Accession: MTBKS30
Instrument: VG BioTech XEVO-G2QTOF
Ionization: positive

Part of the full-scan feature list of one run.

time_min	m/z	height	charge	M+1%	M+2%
2.47	153.054	2.2e2	-	-	-
2.47	735.154	2.0e2	-	-	-
2.47	165.049	2.0e2	-	-	-
2.47	297.074	1.7e2	-	-	-
2.47	724.197	1.5e2	-	-	-
2.47	749.162	1.5e2	-	-	-
2.51	135.044	5.0e2	-	-	-
2.51	181.052	4.4e2	-	-	-
2.51	179.033	4.2e2	-	-	-
2.51	690.172	4.2e2	-	-	-
2.51	339.158	4.0e2	-	-	-
2.51	726.231	3.7e2	-	-	-
2.51	147.064	3.0e2	-	-	-
2.51	727.229	2.9e2	1	21	-
2.51	1061.275	2.4e2	-	-	-
2.51	513.100	1.9e2	-	-	-
2.51	737.653	1.8e2	-	-	-
2.51	381.559	1.5e2	-	-	-
2.51	727.184	1.4e2	-	-	-
2.51	328.116	1.3e2	-	-	-
2.51	343.079	1.3e2	-	-	-
2.53	727.216	3.8e2	-	-	-
2.53	382.055	2.1e2	-	-	-
2.53	309.095	1.4e2	-	-	-
2.54	387.199	3.0e2	-	-	-
2.54	235.059	2.7e2	-	-	-
2.54	723.185	2.3e2	-	-	-
2.54	129.057	1.8e2	-	-	-
2.55	708.189	4.3e2	-	-	-
2.55	240.160	4.2e2	-	-	-
2.55	207.044	2.9e2	-	-	-
2.55	760.090	1.5e2	-	-	-
2.56	105.070	4.6e2	-	-	-
2.56	295.058	3.1e2	-	-	-
2.56	182.986	2.5e2	-	-	-
2.56	169.979	2.4e2	-	-	-
2.56	723.198	1.8e2	-	-	-
2.56	705.195	1.8e2	-	-	-
2.57	122.097	3.8e2	-	-	-
2.57	154.990	1.8e2	-	-	-
2.57	745.127	1.4e2	-	-	-
2.58	139.039	4.0e2	-	-	-
2.58	122.091	2.2e2	-	-	-
2.59	708.200	2.2e2	-	-	-
2.59	135.097	1.9e2	-	-	-
2.59	115.074	1.5e2	-	-	-
2.59	186.958	2.2e2	-	-	-
2.59	113.059	1.8e2	-	-	-
2.59	188.956	1.4e2	-	-	-
2.60	135.102	2.2e2	-	-	-
2.60	341.064	2.1e2	-	-	-
2.60	382.062	1.6e2	-	-	-
2.61	447.101	2.3e2	-	-	-
2.61	303.138	1.3e2	-	-	-
2.62	518.134	5.4e2	-	-	-
2.62	308.091	2.3e2	-	-	-
2.62	169.976	2.0e2	-	-	-
2.62	143.105	1.9e2	-	-	-
2.65	325.069	4.3e2	-	-	-
2.66	408.017	3.7e2	-	-	-
2.66	1063.311	2.3e2	-	-	-
2.66	761.099	2.2e2	-	-	-
2.66	374.076	1.8e2	-	-	-
2.66	156.101	1.4e2	-	-	-
2.66	153.094	1.3e2	-	-	-
2.67	157.050	4.4e2	-	-	-
2.67	288.016	4.3e2	-	-	-
2.67	871.220	3.2e2	-	-	-
2.67	497.110	3.0e2	-	-	-
2.67	129.053	2.7e2	-	-	-
2.67	733.166	1.8e2	-	-	-
2.69	495.227	4.7e2	-	-	-
2.69	500.136	3.8e2	-	-	-
2.69	551.129	3.4e2	-	-	-
2.69	1115.176	2.4e2	-	-	-
2.69	1061.273	1.8e2	-	-	-
2.69	298.096	1.7e2	-	-	-
2.69	853.254	1.4e2	-	-	-
2.69	497.126	1.4e2	-	-	-
2.71	601.088	3.8e2	-	-	-
2.71	135.044	3.3e2	-	-	-
2.71	872.236	2.1e2	-	-	-
2.73	335.073	3.5e2	-	-	-
2.73	401.167	2.5e2	-	-	-
2.73	854.229	1.9e2	-	-	-
2.73	169.085	1.4e2	-	-	-
2.73	1088.246	1.3e2	-	-	-
2.74	762.124	3.2e2	-	-	-
2.74	726.238	2.7e2	-	-	-
2.74	498.001	1.8e2	-	-	-
2.74	295.057	1.6e2	-	-	-
2.74	269.084	1.6e2	-	-	-
2.79	726.225	2.5e2	1	39	-
2.79	171.993	2.5e2	-	-	-
2.79	706.195	2.0e2	-	-	-
2.79	397.070	1.4e2	-	-	-
2.80	726.209	1.4e2	-	-	-
2.81	531.151	3.2e2	-	-	-
2.81	705.188	2.8e2	-	-	-
2.81	354.100	2.3e2	-	-	-
